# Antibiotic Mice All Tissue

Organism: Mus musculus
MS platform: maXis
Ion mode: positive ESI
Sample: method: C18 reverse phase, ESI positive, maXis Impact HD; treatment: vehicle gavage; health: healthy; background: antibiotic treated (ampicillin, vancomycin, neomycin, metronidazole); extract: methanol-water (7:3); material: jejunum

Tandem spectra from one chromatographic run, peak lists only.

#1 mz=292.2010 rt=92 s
- tall [> 50 %]: 147.044, 119.049
- medium [10–50 %]: 204.100, 148.047
- short [≤ 10 %]: 236.892, 205.106, 152.056, 112.119, 92.057, 91.053

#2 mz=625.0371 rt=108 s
- tall [> 50 %]: 622.029
- medium [10–50 %]: 623.031, 540.006
- short [≤ 10 %]: 558.017, 541.008, 477.992, 475.990, 455.986, 413.973, 393.969

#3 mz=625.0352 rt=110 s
- tall [> 50 %]: 622.028
- medium [10–50 %]: 623.029, 540.007
- short [≤ 10 %]: 558.016, 541.009, 477.990, 455.986, 415.972, 393.969, 289.944

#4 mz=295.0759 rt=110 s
- tall [> 50 %]: 152.057, 112.050
- medium [10–50 %]: 153.041, 97.030
- short [≤ 10 %]: 261.148, 205.101, 178.962, 135.032, 113.030, 95.022

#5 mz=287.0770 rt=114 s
- tall [> 50 %]: 136.062
- medium [10–50 %]: 137.067, 112.051
- short [≤ 10 %]: 225.120, 170.994, 137.051, 134.977, 123.086, 119.029, 95.023

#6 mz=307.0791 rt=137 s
- tall [> 50 %]: 152.056, 136.061
- medium [10–50 %]: 153.040, 135.029
- short [≤ 10 %]: 185.100, 119.031, 112.020, 108.014, 97.028, 84.080

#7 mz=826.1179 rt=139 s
- tall [> 50 %]: 622.030, 188.070
- medium [10–50 %]: 623.037, 205.097
- short [≤ 10 %]: 624.043, 189.073, 147.063, 146.060, 132.083, 115.056

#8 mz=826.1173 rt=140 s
- tall [> 50 %]: 622.028, 188.069
- medium [10–50 %]: 623.033, 205.096, 189.074
- short [≤ 10 %]: 624.013, 621.904, 146.061

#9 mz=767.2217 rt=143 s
- tall [> 50 %]: 384.115
- medium [10–50 %]: 385.121, 252.072
- short [≤ 10 %]: 386.118, 253.076

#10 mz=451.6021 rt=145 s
- tall [> 50 %]: 136.063
- medium [10–50 %]: 348.072, 137.067, 112.051
- short [≤ 10 %]: 444.086, 331.059, 330.060, 252.070, 152.056, 97.027

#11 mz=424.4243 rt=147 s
- tall [> 50 %]: 136.062
- medium [10–50 %]: 284.158, 152.056, 137.070
- short [≤ 10 %]: 408.139, 381.246, 268.125, 242.147, 239.139, 197.131

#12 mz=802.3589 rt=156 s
- tall [> 50 %]: 802.359, 477.192, 454.229
- medium [10–50 %]: 669.323, 568.273, 460.162, 459.188, 343.201, 326.174, 213.088

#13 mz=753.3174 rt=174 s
- tall [> 50 %]: 249.107
- medium [10–50 %]: 568.269, 454.236, 363.144, 327.171, 326.170, 250.110, 216.095, 148.059, 102.053

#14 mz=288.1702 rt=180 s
- tall [> 50 %]: 183.092, 168.079, 156.083
- medium [10–50 %]: 184.094, 169.078, 167.066, 155.071, 144.079, 129.071, 128.059

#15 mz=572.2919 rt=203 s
- tall [> 50 %]: 227.102, 199.108
- medium [10–50 %]: 326.171, 247.130, 229.117, 228.101, 215.103, 201.123
- short [≤ 10 %]: 572.294, 187.105

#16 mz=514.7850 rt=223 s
- tall [> 50 %]: 343.233, 226.154
- medium [10–50 %]: 387.146, 344.238, 272.127, 226.117, 215.100, 187.107, 173.054, 129.102

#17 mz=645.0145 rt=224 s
- tall [> 50 %]: 645.009, 129.099
- medium [10–50 %]: 472.271, 372.142, 269.154, 217.082, 201.121, 187.111, 145.048, 136.070

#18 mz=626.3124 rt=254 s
- tall [> 50 %]: 624.044, 623.033
- medium [10–50 %]: 622.032, 331.163, 226.117, 217.080, 166.062, 129.100
- short [≤ 10 %]: 623.966, 229.124

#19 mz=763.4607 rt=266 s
- tall [> 50 %]: 393.224
- medium [10–50 %]: 394.232, 375.216
- short [≤ 10 %]: 427.204, 394.169, 376.219, 317.209, 110.074

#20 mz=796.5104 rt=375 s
- tall [> 50 %]: 516.307
- medium [10–50 %]: 517.311, 458.239, 457.236, 104.108
- short [≤ 10 %]: 518.320, 459.233, 457.185

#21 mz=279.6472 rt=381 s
- tall [> 50 %]: 240.100, 184.070
- medium [10–50 %]: 228.978, 198.968, 190.964, 172.950, 136.929, 125.000, 104.103, 86.097

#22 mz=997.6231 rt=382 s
- tall [> 50 %]: 520.338, 184.073
- medium [10–50 %]: 521.342
- short [≤ 10 %]: 522.345, 482.323, 185.076

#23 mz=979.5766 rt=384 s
- tall [> 50 %]: 502.290, 478.288
- medium [10–50 %]: 503.293, 484.282, 479.292, 460.279, 361.271, 337.270
- short [≤ 10 %]: 482.320, 362.273

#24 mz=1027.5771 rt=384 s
- tall [> 50 %]: 526.291, 502.290
- medium [10–50 %]: 527.298, 524.272, 508.281, 503.292, 484.282, 385.274, 361.272
- short [≤ 10 %]: 528.300

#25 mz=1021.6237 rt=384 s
- tall [> 50 %]: 520.336, 184.072
- medium [10–50 %]: 546.260, 545.340, 544.337, 526.298, 524.274, 521.341, 502.290, 494.324

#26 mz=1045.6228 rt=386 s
- tall [> 50 %]: 521.343, 520.340
- medium [10–50 %]: 1042.687, 1041.680, 523.348, 522.345, 184.073
- short [≤ 10 %]: 1040.676, 544.336, 104.107

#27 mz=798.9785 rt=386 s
- tall [> 50 %]: 542.322, 104.107
- medium [10–50 %]: 566.317, 544.332, 521.340, 520.344
- short [≤ 10 %]: 543.325, 502.322, 483.246, 184.071

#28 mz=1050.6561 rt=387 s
- tall [> 50 %]: 520.338
- medium [10–50 %]: 1040.677, 1039.654, 544.337, 542.320, 522.343, 521.342
- short [≤ 10 %]: 1041.669, 545.348, 543.327

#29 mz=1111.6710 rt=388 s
- tall [> 50 %]: 568.340, 544.340
- medium [10–50 %]: 1111.678, 569.341, 566.323, 545.341, 542.321, 184.071, 104.106
- short [≤ 10 %]: 1109.656

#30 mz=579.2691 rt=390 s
- tall [> 50 %]: 579.262, 195.004
- medium [10–50 %]: 487.219, 425.274, 385.264, 184.075, 176.992, 133.102
- short [≤ 10 %]: 269.034, 196.003

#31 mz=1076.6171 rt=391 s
- tall [> 50 %]: 520.337
- medium [10–50 %]: 521.346, 184.073
- short [≤ 10 %]: 568.354, 566.314, 544.332, 543.327, 520.270, 502.330, 104.109

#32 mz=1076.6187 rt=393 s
- tall [> 50 %]: 520.337, 518.320
- medium [10–50 %]: 521.345, 519.326, 496.344, 184.074
- short [≤ 10 %]: 542.320, 523.345, 459.246, 104.101

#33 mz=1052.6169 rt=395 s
- tall [> 50 %]: 496.339, 184.073
- medium [10–50 %]: 497.338
- short [≤ 10 %]: 547.356, 546.352, 518.312, 455.292, 454.293, 313.276, 185.079

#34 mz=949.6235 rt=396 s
- tall [> 50 %]: 496.340, 184.073
- medium [10–50 %]: 497.344
- short [≤ 10 %]: 566.312, 498.330, 498.255, 496.260, 254.169, 185.074, 104.105

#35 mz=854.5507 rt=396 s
- tall [> 50 %]: 518.321
- medium [10–50 %]: 519.319, 459.247, 146.983
- short [≤ 10 %]: 521.342, 520.325, 460.253, 313.275, 104.107

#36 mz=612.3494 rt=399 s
- tall [> 50 %]: 339.288, 158.079
- medium [10–50 %]: 340.291, 220.035, 176.089, 140.070
- short [≤ 10 %]: 558.333, 221.063, 122.060, 116.072

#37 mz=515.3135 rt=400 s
- tall [> 50 %]: 459.247, 104.107
- medium [10–50 %]: 313.272
- short [≤ 10 %]: 515.316, 485.784, 478.329, 460.250, 240.100, 146.981, 86.097

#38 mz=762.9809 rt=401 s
- tall [> 50 %]: 104.107
- medium [10–50 %]: 762.986, 519.319, 518.315, 105.111
- short [≤ 10 %]: 520.340, 515.817, 496.348, 459.242, 86.097

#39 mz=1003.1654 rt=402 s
- tall [> 50 %]: 496.339
- medium [10–50 %]: 992.673, 991.674, 518.326, 497.343, 104.106
- short [≤ 10 %]: 993.672, 599.435, 520.347, 498.340

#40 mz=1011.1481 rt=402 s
- tall [> 50 %]: 518.319
- medium [10–50 %]: 519.326, 496.337, 104.106
- short [≤ 10 %]: 497.346

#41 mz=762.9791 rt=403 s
- tall [> 50 %]: 518.320, 104.107
- medium [10–50 %]: 519.323, 496.344, 459.247, 184.071
- short [≤ 10 %]: 759.589, 510.346, 497.334, 185.071

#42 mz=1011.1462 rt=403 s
- tall [> 50 %]: 518.315, 496.339
- medium [10–50 %]: 522.358, 520.318, 519.325, 497.348, 459.242, 104.107
- short [≤ 10 %]: 544.332, 498.347

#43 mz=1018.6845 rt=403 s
- tall [> 50 %]: 1018.688, 518.322, 496.337
- medium [10–50 %]: 1015.658, 1014.661, 523.359, 522.352, 519.323, 497.344
- short [≤ 10 %]: 184.071

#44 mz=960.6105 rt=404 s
- tall [> 50 %]: 480.308
- medium [10–50 %]: 481.311, 462.297, 339.289
- short [≤ 10 %]: 482.314, 463.302, 419.254, 340.294, 216.062

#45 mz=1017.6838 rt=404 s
- tall [> 50 %]: 522.356, 496.339, 184.073
- medium [10–50 %]: 1017.679, 544.342, 523.355, 519.324, 518.320, 497.347, 104.105

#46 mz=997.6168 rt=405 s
- tall [> 50 %]: 522.356, 518.322, 184.073
- medium [10–50 %]: 520.343, 519.314, 496.329, 104.107
- short [≤ 10 %]: 544.339, 523.358, 522.291

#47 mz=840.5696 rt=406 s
- tall [> 50 %]: 544.338
- medium [10–50 %]: 545.339, 485.265, 146.982
- short [≤ 10 %]: 546.341, 543.329, 542.322, 486.271, 483.246, 104.109

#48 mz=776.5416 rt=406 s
- tall [> 50 %]: 480.311, 339.288
- medium [10–50 %]: 481.316, 462.294, 340.294, 184.073
- short [≤ 10 %]: 482.318, 463.298, 341.304, 308.294

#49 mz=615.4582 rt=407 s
- tall [> 50 %]: 319.221
- medium [10–50 %]: 320.225, 301.211
- short [≤ 10 %]: 335.182, 321.234, 302.218

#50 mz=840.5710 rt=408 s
- tall [> 50 %]: 544.334
- medium [10–50 %]: 545.343, 542.325, 485.261, 104.108
- short [≤ 10 %]: 543.328, 486.271, 483.238, 184.075, 86.098

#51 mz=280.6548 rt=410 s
- tall [> 50 %]: 184.074
- medium [10–50 %]: 228.978, 216.978, 210.968, 198.966, 154.938, 136.931, 131.003, 112.991, 104.107

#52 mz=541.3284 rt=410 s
- tall [> 50 %]: 485.262, 104.107
- short [≤ 10 %]: 541.324, 505.346, 504.346, 504.270, 486.266, 339.291, 184.071, 146.983

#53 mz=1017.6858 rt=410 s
- tall [> 50 %]: 522.352, 496.336
- medium [10–50 %]: 1017.694, 523.362, 497.348, 184.072, 104.107
- short [≤ 10 %]: 544.345, 524.367, 498.343

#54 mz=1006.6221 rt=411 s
- tall [> 50 %]: 522.352
- medium [10–50 %]: 544.340, 523.355, 184.071, 104.106
- short [≤ 10 %]: 545.332, 524.366, 522.295, 485.266

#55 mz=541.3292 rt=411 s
- tall [> 50 %]: 485.262, 104.107
- medium [10–50 %]: 146.981
- short [≤ 10 %]: 505.350, 504.345, 486.264, 483.244, 339.291, 184.073

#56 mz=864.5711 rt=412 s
- tall [> 50 %]: 544.335
- medium [10–50 %]: 545.341, 485.264, 104.107
- short [≤ 10 %]: 546.340, 486.264

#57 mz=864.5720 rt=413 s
- tall [> 50 %]: 544.337
- medium [10–50 %]: 545.342, 485.263, 104.107
- short [≤ 10 %]: 566.325, 546.343, 544.275, 522.353, 518.295, 486.271

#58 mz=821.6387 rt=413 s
- tall [> 50 %]: 522.357
- medium [10–50 %]: 524.362, 523.358, 184.072, 104.108
- short [≤ 10 %]: 522.287, 504.344, 414.269, 340.289, 174.127

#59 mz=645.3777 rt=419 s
- tall [> 50 %]: 341.304, 188.092
- medium [10–50 %]: 560.331, 220.033, 206.098, 189.094, 152.071, 140.068, 134.060
- short [≤ 10 %]: 342.313

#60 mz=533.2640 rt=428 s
- tall [> 50 %]: 184.073
- medium [10–50 %]: 533.259, 531.246, 425.270, 149.000, 124.999, 104.109
- short [≤ 10 %]: 176.991, 170.982, 155.008

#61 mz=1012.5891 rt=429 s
- tall [> 50 %]: 526.312, 341.304
- medium [10–50 %]: 548.292, 527.316, 508.302, 421.272, 342.309, 260.051, 183.039, 106.051

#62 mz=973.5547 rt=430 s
- tall [> 50 %]: 509.260, 183.041
- medium [10–50 %]: 510.267, 485.265, 385.276, 361.273, 337.274, 287.239, 269.223, 201.051

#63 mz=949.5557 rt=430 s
- tall [> 50 %]: 485.263, 337.275, 183.041
- medium [10–50 %]: 486.268, 361.275, 338.276, 287.238, 269.228, 201.051, 127.013

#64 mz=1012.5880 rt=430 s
- tall [> 50 %]: 526.312, 341.305
- medium [10–50 %]: 549.296, 548.294, 527.315, 508.306, 421.270, 342.310, 183.042, 106.051

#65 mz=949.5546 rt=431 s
- tall [> 50 %]: 485.263, 337.272, 183.040
- medium [10–50 %]: 486.269, 445.269, 361.272, 338.277, 287.237, 201.049
- short [≤ 10 %]: 269.226

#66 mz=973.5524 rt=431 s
- tall [> 50 %]: 509.263, 485.265, 183.041
- medium [10–50 %]: 510.265, 507.247, 486.272, 361.275, 337.273, 287.241, 201.052

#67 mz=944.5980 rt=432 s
- tall [> 50 %]: 482.323, 341.305
- medium [10–50 %]: 485.264, 483.326, 464.313, 342.308
- short [≤ 10 %]: 465.319, 421.271, 337.272, 216.061

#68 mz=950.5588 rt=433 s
- tall [> 50 %]: 485.265, 337.270, 183.042
- medium [10–50 %]: 486.268, 483.323, 482.326, 361.271, 342.304, 341.306, 201.053

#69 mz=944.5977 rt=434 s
- tall [> 50 %]: 482.323, 341.304
- medium [10–50 %]: 485.260, 483.326, 464.312, 342.305
- short [≤ 10 %]: 484.330, 465.315, 421.270, 216.062

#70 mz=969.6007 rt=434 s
- tall [> 50 %]: 504.305, 482.322, 341.303
- medium [10–50 %]: 509.265, 505.306, 485.266, 483.326, 464.312, 342.304, 183.037

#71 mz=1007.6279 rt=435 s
- tall [> 50 %]: 546.352, 524.369, 184.072
- medium [10–50 %]: 547.355, 525.371, 487.280, 482.319
- short [≤ 10 %]: 548.298, 341.301, 185.077

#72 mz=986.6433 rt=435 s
- tall [> 50 %]: 524.372, 184.073
- medium [10–50 %]: 525.374
- short [≤ 10 %]: 526.375, 526.314, 506.361, 504.309, 341.303, 185.076

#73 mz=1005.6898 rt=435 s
- tall [> 50 %]: 546.353
- medium [10–50 %]: 547.357, 524.371, 487.282, 184.073
- short [≤ 10 %]: 548.360, 525.381, 524.309, 488.279, 482.317

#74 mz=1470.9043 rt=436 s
- tall [> 50 %]: 546.351
- medium [10–50 %]: 1008.623, 547.354, 525.369, 524.371
- short [≤ 10 %]: 1009.639, 548.370, 547.303, 526.304, 482.321

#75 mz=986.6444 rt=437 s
- tall [> 50 %]: 524.372, 184.074
- medium [10–50 %]: 525.374
- short [≤ 10 %]: 526.375, 526.315, 506.365, 421.272, 341.302, 185.075

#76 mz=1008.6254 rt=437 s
- tall [> 50 %]: 546.352
- medium [10–50 %]: 547.356, 524.369, 487.278, 184.073
- short [≤ 10 %]: 548.362, 548.293, 544.337, 525.372, 488.284

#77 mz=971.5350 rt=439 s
- tall [> 50 %]: 507.239
- medium [10–50 %]: 510.275, 509.260, 508.331, 508.252, 485.254, 367.321, 183.044
- short [≤ 10 %]: 486.263, 287.236

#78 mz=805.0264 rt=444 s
- tall [> 50 %]: 546.351, 184.073
- medium [10–50 %]: 547.359, 524.381, 105.111, 104.108
- short [≤ 10 %]: 548.356, 546.295, 487.290, 120.079

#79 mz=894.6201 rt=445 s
- tall [> 50 %]: 546.352
- medium [10–50 %]: 547.356, 487.280, 104.106
- short [≤ 10 %]: 548.359, 546.289, 488.289, 86.094

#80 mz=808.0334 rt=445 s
- tall [> 50 %]: 184.074
- medium [10–50 %]: 546.350
- short [≤ 10 %]: 547.358, 507.251, 485.279, 261.034, 185.075, 105.100, 104.106, 86.101

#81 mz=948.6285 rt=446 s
- tall [> 50 %]: 524.371
- medium [10–50 %]: 546.349, 525.372, 485.264, 184.071, 104.107
- short [≤ 10 %]: 526.353, 524.318, 466.329, 183.039

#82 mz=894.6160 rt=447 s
- tall [> 50 %]: 546.351
- medium [10–50 %]: 547.352, 487.286, 104.109
- short [≤ 10 %]: 558.353, 546.218, 311.260, 269.987

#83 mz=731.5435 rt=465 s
- tall [> 50 %]: 377.266, 184.072
- medium [10–50 %]: 378.270
- short [≤ 10 %]: 401.272, 379.281, 376.245, 357.236, 185.078, 183.046

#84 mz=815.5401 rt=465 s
- tall [> 50 %]: 461.259, 183.040
- medium [10–50 %]: 462.264, 421.272, 313.271, 201.050, 184.072
- short [≤ 10 %]: 477.209, 314.272, 185.078

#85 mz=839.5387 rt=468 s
- tall [> 50 %]: 483.245, 461.265
- medium [10–50 %]: 487.281, 484.248, 462.269, 184.077, 148.996
- short [≤ 10 %]: 651.527, 339.304, 182.081

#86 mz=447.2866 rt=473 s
- tall [> 50 %]: 183.042, 155.009
- medium [10–50 %]: 98.984, 95.083, 85.029
- short [≤ 10 %]: 144.104, 135.116, 109.105, 98.969, 84.083

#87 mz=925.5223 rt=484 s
- tall [> 50 %]: 337.273
- medium [10–50 %]: 403.277, 339.279, 338.271
- short [≤ 10 %]: 922.013, 546.346, 487.275, 201.048, 183.046, 104.111

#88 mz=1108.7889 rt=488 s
- tall [> 50 %]: 780.550
- medium [10–50 %]: 782.555, 781.553
- short [≤ 10 %]: 778.533, 722.475, 721.481

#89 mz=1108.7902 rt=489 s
- tall [> 50 %]: 780.550
- medium [10–50 %]: 782.557, 781.552
- short [≤ 10 %]: 778.534, 722.482, 721.476

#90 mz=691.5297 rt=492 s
- tall [> 50 %]: 691.531
- medium [10–50 %]: 453.295, 363.286, 239.236, 184.074
- short [≤ 10 %]: 337.197, 315.273, 313.272, 227.148, 147.106

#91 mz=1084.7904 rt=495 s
- tall [> 50 %]: 780.550
- medium [10–50 %]: 782.556, 781.553
- short [≤ 10 %]: 783.561, 780.449, 722.477, 721.477

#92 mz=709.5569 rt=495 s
- tall [> 50 %]: 379.280, 353.266, 184.072
- medium [10–50 %]: 380.283, 354.268
- short [≤ 10 %]: 379.240, 377.264, 351.239, 349.213, 185.078

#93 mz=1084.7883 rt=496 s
- tall [> 50 %]: 780.551
- medium [10–50 %]: 782.560, 781.555, 721.467
- short [≤ 10 %]: 783.569, 780.432, 722.479, 597.488, 146.981

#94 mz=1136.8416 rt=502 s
- tall [> 50 %]: 780.550
- medium [10–50 %]: 782.561, 781.551
- short [≤ 10 %]: 806.567, 804.564, 780.395, 778.532, 722.470, 721.471, 146.982

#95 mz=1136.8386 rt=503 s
- tall [> 50 %]: 781.560, 780.554
- medium [10–50 %]: 782.561, 780.495, 780.400
- short [≤ 10 %]: 806.578, 781.468, 725.541, 722.510, 722.473

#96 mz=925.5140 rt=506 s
- tall [> 50 %]: 337.271
- medium [10–50 %]: 338.277, 184.072
- short [≤ 10 %]: 806.559, 781.506, 758.564, 336.267, 335.260, 223.141, 150.060

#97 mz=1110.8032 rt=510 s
- tall [> 50 %]: 780.554
- medium [10–50 %]: 782.564, 781.550
- short [≤ 10 %]: 806.578, 804.538, 782.437, 780.415, 722.466, 721.472, 598.495

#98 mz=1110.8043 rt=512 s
- tall [> 50 %]: 781.554, 780.548
- medium [10–50 %]: 804.561, 721.481
- short [≤ 10 %]: 807.585, 806.568, 783.560, 782.546, 780.416, 722.485

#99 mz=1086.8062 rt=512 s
- tall [> 50 %]: 780.552
- medium [10–50 %]: 782.558, 781.554
- short [≤ 10 %]: 783.564, 722.483, 721.472, 597.480

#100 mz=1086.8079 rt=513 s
- tall [> 50 %]: 780.549
- medium [10–50 %]: 782.561, 781.556
- short [≤ 10 %]: 783.559, 725.581, 722.469, 721.470, 598.499, 558.646, 146.987

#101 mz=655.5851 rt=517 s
- tall [> 50 %]: 339.282
- medium [10–50 %]: 340.292, 337.271
- short [≤ 10 %]: 285.187, 198.116

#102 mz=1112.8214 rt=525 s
- tall [> 50 %]: 780.549
- medium [10–50 %]: 782.564, 781.559
- short [≤ 10 %]: 1011.373, 783.551, 781.470, 778.515, 722.472, 721.466

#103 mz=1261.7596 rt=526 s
- tall [> 50 %]: 366.138
- medium [10–50 %]: 367.142, 204.085
- short [≤ 10 %]: 573.519, 368.138, 186.075

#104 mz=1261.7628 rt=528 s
- tall [> 50 %]: 366.138
- medium [10–50 %]: 367.142, 204.086
- short [≤ 10 %]: 368.146, 186.078

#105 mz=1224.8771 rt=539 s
- tall [> 50 %]: 758.565
- medium [10–50 %]: 760.559, 759.569, 184.072
- short [≤ 10 %]: 806.571, 782.589, 759.477, 758.423

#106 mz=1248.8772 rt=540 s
- tall [> 50 %]: 782.566, 184.075
- medium [10–50 %]: 785.587, 784.603, 783.571, 781.547, 780.548, 367.148, 366.141, 204.090

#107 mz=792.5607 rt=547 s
- tall [> 50 %]: 184.075
- medium [10–50 %]: 651.548, 185.080
- short [≤ 10 %]: 652.538, 361.264, 339.289, 338.282, 146.980, 105.083, 91.038

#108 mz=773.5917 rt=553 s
- tall [> 50 %]: 184.074
- medium [10–50 %]: 337.274, 185.077
- short [≤ 10 %]: 611.211, 509.243, 338.273, 337.236, 309.235, 307.299, 109.098

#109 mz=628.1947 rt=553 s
- tall [> 50 %]: 356.076, 355.067, 299.062, 285.009, 223.063
- medium [10–50 %]: 359.029, 357.071, 300.062, 286.009, 225.043

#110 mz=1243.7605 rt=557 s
- tall [> 50 %]: 366.137
- medium [10–50 %]: 780.555, 367.142, 204.091
- short [≤ 10 %]: 782.571, 782.534, 781.580, 781.537, 778.540, 205.086

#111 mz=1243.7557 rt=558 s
- tall [> 50 %]: 366.140
- medium [10–50 %]: 780.570, 367.139, 204.089
- short [≤ 10 %]: 783.581, 782.558, 781.559, 368.145, 186.077, 184.074

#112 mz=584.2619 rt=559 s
- tall [> 50 %]: 299.138
- medium [10–50 %]: 300.138, 286.128, 271.107
- short [≤ 10 %]: 584.264, 287.129, 285.121, 269.109, 256.127, 227.120

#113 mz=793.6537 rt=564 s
- tall [> 50 %]: 449.324, 184.073
- medium [10–50 %]: 450.333, 449.275, 367.320
- short [≤ 10 %]: 651.541, 457.227, 451.335, 368.318, 337.264

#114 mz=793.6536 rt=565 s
- tall [> 50 %]: 449.324, 184.072
- medium [10–50 %]: 367.322, 337.270, 185.073
- short [≤ 10 %]: 457.233, 451.328, 450.331, 369.330, 361.275

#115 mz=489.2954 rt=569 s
- tall [> 50 %]: 361.191
- medium [10–50 %]: 417.254, 362.195, 305.129, 249.064
- short [≤ 10 %]: 473.315, 363.193, 361.150, 306.135, 111.080

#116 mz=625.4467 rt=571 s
- tall [> 50 %]: 622.027, 165.090
- medium [10–50 %]: 623.029, 539.998
- short [≤ 10 %]: 558.021, 541.014, 455.983, 431.395, 331.955, 141.014

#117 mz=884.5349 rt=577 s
- tall [> 50 %]: 385.276
- medium [10–50 %]: 386.277, 305.981, 283.999, 268.000
- short [≤ 10 %]: 599.525, 283.018, 268.997, 223.109, 133.110

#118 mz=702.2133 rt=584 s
- tall [> 50 %]: 355.070, 184.073
- medium [10–50 %]: 371.098, 359.025, 357.062, 356.070, 300.063, 299.062, 285.010, 223.063
